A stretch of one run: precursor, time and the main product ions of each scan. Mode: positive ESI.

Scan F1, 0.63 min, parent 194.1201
135.044 87
142.006 94
174.997 118
177.132 80
178.112 66
194.119 999

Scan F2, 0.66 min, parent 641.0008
123.055 559
212.936 390
286.941 423
310.931 356
314.978 440
339.219 474
339.910 440
350.934 406
369.094 999
417.109 406
421.500 356
520.017 593
532.905 406
548.846 390

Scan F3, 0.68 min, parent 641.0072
98.981 153
139.997 147
229.970 200
233.142 159
341.968 153
372.034 188
414.867 159
433.029 229
526.012 182
549.888 153
607.137 159
622.049 282
623.278 182
641.009 999

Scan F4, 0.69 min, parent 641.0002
249.047 159
249.954 178
323.999 202
452.321 159
509.475 159
516.430 190
522.034 165
528.324 178
529.150 172
551.322 159
592.045 165
601.980 215
638.167 208
641.003 999

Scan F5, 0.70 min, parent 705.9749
84.082 61
202.126 61
354.947 63
410.844 63
454.349 78
455.288 68
474.844 70
485.033 65
528.095 73
534.058 63
602.024 162
622.031 87
644.008 999
645.007 170

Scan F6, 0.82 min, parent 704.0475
338.108 85
339.214 85
370.949 85
397.237 85
416.936 115
503.463 85
554.129 151
573.129 122
584.751 108
602.029 89
611.144 89
617.962 92
644.013 999
645.007 253

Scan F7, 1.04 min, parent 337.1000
152.988 66
188.034 80
198.966 72
233.961 61
240.061 83
241.216 69
273.866 89
275.258 105
295.041 58
319.195 64
328.968 91
331.220 133
335.153 61
337.103 999

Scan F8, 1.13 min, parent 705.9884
251.909 84
328.995 60
341.227 54
358.785 63
358.842 57
451.264 71
457.455 60
476.009 60
546.594 79
547.104 71
554.979 60
613.000 54
644.013 999
705.979 329

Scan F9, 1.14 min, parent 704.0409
308.991 95
316.822 67
324.036 67
346.990 78
437.349 71
450.268 81
505.523 84
537.115 81
602.021 314
643.951 159
644.008 999
645.021 199
654.595 71
677.588 81

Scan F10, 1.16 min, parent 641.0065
274.942 247
281.922 278
344.072 278
356.978 258
405.948 268
420.016 474
482.555 391
520.873 422
536.786 288
542.024 237
566.943 330
579.798 330
602.018 360
641.012 999

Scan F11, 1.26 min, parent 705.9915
271.920 94
290.919 57
309.176 75
310.008 70
467.200 70
513.974 68
539.551 86
596.140 78
602.030 65
622.025 81
632.567 73
642.826 73
644.008 999
645.015 156

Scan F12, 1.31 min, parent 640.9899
270.943 555
294.047 555
315.939 666
320.840 533
389.806 577
409.903 865
425.980 821
517.943 622
518.015 799
532.978 754
582.013 799
602.012 999
603.387 622
607.060 533

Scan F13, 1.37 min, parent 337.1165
83.095 595
136.059 523
152.039 571
197.229 690
206.032 999
219.210 619
278.940 690
284.163 951
313.208 523
317.100 547
319.119 571
324.914 833
332.222 809
335.259 523

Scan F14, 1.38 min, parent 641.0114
244.986 539
292.827 659
360.073 559
366.959 639
409.192 639
420.206 639
453.985 579
470.023 639
519.775 679
582.036 759
587.575 579
602.027 999
603.023 919
637.978 579

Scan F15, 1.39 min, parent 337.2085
79.062 333
95.090 346
130.039 267
140.068 280
187.147 293
234.877 360
235.930 520
275.923 426
287.927 280
313.218 253
324.087 320
331.223 999
331.892 253
335.215 267

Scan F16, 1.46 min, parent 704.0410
304.181 75
381.901 67
386.309 75
390.080 88
408.982 67
416.855 118
495.984 91
581.464 64
592.398 64
602.023 142
603.004 86
644.008 999
645.015 268
646.023 91

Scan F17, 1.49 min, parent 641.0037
83.025 390
166.011 440
201.012 440
234.022 457
246.990 406
288.035 660
313.945 491
336.952 390
455.999 576
472.875 525
542.990 440
554.114 457
602.011 999
603.036 880

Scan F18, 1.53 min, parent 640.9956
285.079 694
287.958 406
359.167 457
369.934 593
424.159 508
454.840 440
484.373 390
487.480 474
495.597 610
517.994 559
550.137 474
561.949 508
566.153 491
602.024 999

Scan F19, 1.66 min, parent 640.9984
247.933 577
278.745 500
296.933 397
313.046 423
331.938 423
332.921 410
353.929 371
376.848 410
413.964 423
495.197 563
582.019 538
595.388 461
602.017 986
640.997 999

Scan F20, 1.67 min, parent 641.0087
205.090 212
310.932 182
312.850 188
339.041 188
388.853 188
396.294 229
429.476 170
533.928 194
558.961 241
582.027 235
601.983 188
602.025 276
622.018 300
641.006 999

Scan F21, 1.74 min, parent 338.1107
155.993 297
174.038 432
178.010 283
217.037 365
240.898 351
252.089 432
257.941 257
261.027 270
286.886 324
294.996 243
314.049 378
331.216 770
332.224 283
338.111 999

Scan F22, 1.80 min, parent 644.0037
296.172 22
328.253 22
386.445 19
419.084 20
443.485 21
472.405 18
521.659 24
539.323 27
574.263 22
602.022 84
622.016 24
641.004 109
641.504 44
644.008 999

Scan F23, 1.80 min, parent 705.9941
83.031 59
199.987 78
273.913 57
282.003 72
396.029 57
422.436 80
518.160 59
576.210 59
580.821 53
632.399 53
639.939 51
643.891 61
644.012 999
645.020 211

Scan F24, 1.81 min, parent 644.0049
212.921 397
224.931 341
234.892 341
282.102 522
314.918 306
378.091 363
391.929 397
435.513 375
450.137 295
497.003 341
587.025 420
599.176 306
602.021 443
640.990 999

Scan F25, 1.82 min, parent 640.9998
144.073 307
215.000 259
294.941 327
313.023 442
379.002 298
396.194 288
411.978 298
453.709 259
497.572 259
573.097 279
602.022 999
622.024 355
629.298 269
639.336 269

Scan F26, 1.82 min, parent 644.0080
189.015 46
248.978 46
285.121 52
313.104 55
338.118 43
395.964 49
493.014 44
541.397 61
542.454 44
582.015 90
602.025 212
640.993 131
641.500 79
644.009 999

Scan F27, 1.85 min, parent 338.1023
111.124 999
135.079 632
145.105 699
146.060 666
154.945 632
179.045 799
181.041 933
186.924 699
209.128 733
295.195 733
310.065 699
319.086 899
322.212 866
331.220 766

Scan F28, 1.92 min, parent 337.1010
126.134 67
129.054 62
234.978 60
235.049 46
235.868 46
238.873 46
242.951 60
248.965 64
261.005 55
265.132 46
277.977 60
314.049 51
331.218 157
337.103 999

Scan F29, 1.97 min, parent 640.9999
216.220 434
247.939 376
285.245 420
373.410 565
400.091 362
415.062 405
471.437 434
500.259 478
518.885 362
542.685 362
566.574 478
582.019 478
602.025 999
641.006 970

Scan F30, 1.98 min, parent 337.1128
167.035 378
193.069 303
218.037 318
221.038 424
242.045 545
276.976 333
279.997 378
283.089 303
305.212 469
313.904 530
320.871 409
330.864 394
331.209 999
334.989 303

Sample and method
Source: Homo sapiens
Instrument: impact
Clinical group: healthy
Material: feces
Method: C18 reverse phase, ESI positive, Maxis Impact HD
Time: day 18
Extract: ethanol-water (9:1)
Title: Malawi Legume Study
MassIVE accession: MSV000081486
